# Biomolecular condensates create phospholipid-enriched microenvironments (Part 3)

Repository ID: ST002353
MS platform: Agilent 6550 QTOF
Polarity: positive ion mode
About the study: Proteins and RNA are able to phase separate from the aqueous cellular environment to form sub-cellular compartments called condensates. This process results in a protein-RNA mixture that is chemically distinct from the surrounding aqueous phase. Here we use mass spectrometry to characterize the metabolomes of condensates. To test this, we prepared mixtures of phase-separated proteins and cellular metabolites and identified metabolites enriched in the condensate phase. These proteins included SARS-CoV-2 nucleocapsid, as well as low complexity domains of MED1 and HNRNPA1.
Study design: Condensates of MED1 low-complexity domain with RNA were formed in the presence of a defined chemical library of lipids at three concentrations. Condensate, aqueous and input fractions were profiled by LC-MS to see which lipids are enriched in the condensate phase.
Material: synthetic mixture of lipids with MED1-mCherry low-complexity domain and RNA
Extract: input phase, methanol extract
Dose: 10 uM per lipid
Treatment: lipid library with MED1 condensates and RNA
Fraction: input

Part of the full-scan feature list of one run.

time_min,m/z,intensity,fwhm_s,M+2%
18.33,361.021,2.1e3,21,-
18.33,205.045,2.0e3,13,-
18.34,261.111,1.0e4,143,-
18.34,289.250,3.2e3,8,-
18.34,287.124,2.8e3,30,-
18.34,343.296,2.7e3,15,-
18.34,361.198,2.7e3,108,-
18.34,243.166,1.9e3,6,-
18.36,352.081,1.1e4,142,-
18.36,223.130,4.6e3,98,-
18.36,292.919,4.2e3,82,-
18.36,336.078,2.5e3,22,-
18.36,319.186,2.3e3,11,-
18.38,343.257,4.3e3,58,-
18.38,217.105,4.0e3,33,-
18.39,305.246,4.6e3,116,-
18.39,148.998,3.5e3,64,-
18.39,220.934,3.3e3,79,-
18.39,382.243,2.9e3,5,-
18.39,328.287,2.4e3,7,-
18.39,227.090,2.3e3,11,-
18.39,331.025,2.3e3,31,-
18.41,140.068,7.5e3,88,-
18.41,249.145,5.7e3,48,-
18.41,264.196,4.4e3,89,-
18.41,289.106,4.0e3,90,-
18.41,232.157,3.0e3,16,-
18.43,308.279,3.2e3,42,-
18.43,319.152,2.7e3,21,-
18.43,261.183,2.7e3,9,-
18.43,401.213,2.4e3,11,-
18.43,385.338,2.3e3,16,-
18.43,421.334,2.0e3,6,-
18.43,415.245,2.0e3,13,-
18.44,278.903,9.5e3,104,-
18.44,199.176,8.9e3,56,-
18.44,301.213,5.6e3,68,-
18.44,211.095,5.0e3,54,-
18.44,273.218,4.8e3,101,-
18.44,261.145,4.4e3,98,-
18.44,711.408,4.2e3,111,-
18.44,95.085,3.8e3,74,-
18.44,341.241,3.6e3,26,-
18.44,314.239,3.2e3,68,-
18.44,215.164,3.1e3,29,-
18.46,232.952,7.8e3,91,-
18.46,396.046,3.2e3,75,-
18.46,292.192,3.1e3,91,-
18.48,679.418,1.2e4,116,-
18.48,299.222,8.2e3,46,-
18.48,339.066,6.1e3,122,-
18.48,321.240,5.5e3,107,-
18.48,241.179,5.2e3,125,-
18.48,286.208,3.1e3,36,-
18.48,208.166,3.1e3,19,-
18.48,270.212,3.0e3,107,-
18.48,305.269,2.5e3,7,-
18.49,327.254,1.0e4,148,-
18.49,357.273,5.0e3,114,-
18.49,227.128,3.5e3,17,-
18.49,289.174,3.1e3,28,-
18.49,314.270,2.3e3,24,-
18.49,420.245,2.2e3,13,-
18.49,341.306,1.9e3,8,-
18.51,277.144,1.9e4,138,-
18.51,365.094,1.5e4,157,-
18.51,331.188,1.4e4,124,-
18.51,232.155,3.0e3,25,-
18.51,275.197,2.6e3,11,-
18.51,397.342,2.3e3,32,-
18.51,342.198,2.2e3,7,-
18.51,107.049,2.1e3,6,-
18.52,235.132,7.2e3,139,-
18.52,291.230,6.5e3,129,-
18.52,287.198,4.6e3,86,-
18.52,367.257,4.3e3,9,-
18.52,231.136,1.9e3,7,-
18.54,291.157,2.2e4,122,-
18.54,296.211,5.2e3,26,-
18.54,256.192,3.8e3,113,-
18.54,195.066,3.6e3,47,-
18.54,243.171,2.4e3,8,-
18.54,252.161,2.0e3,6,-
18.56,122.096,8.2e3,137,-
18.56,419.241,7.1e3,113,-
18.56,397.266,2.5e3,16,-
18.56,233.154,2.0e3,7,-
18.56,268.163,2.0e3,5,-
18.56,451.231,2.0e3,10,-
18.57,318.177,5.1e3,66,-
18.57,391.210,3.5e3,112,-
18.57,155.071,2.9e3,5,-
18.57,298.205,2.9e3,15,-
18.57,336.184,2.3e3,16,-
18.57,455.312,2.1e3,18,-
18.57,1009.170,2.0e3,9,-
18.59,106.086,1.6e4,33,-
18.59,111.090,2.7e3,5,-
18.59,344.219,2.6e3,14,-
18.59,207.137,2.5e3,21,-
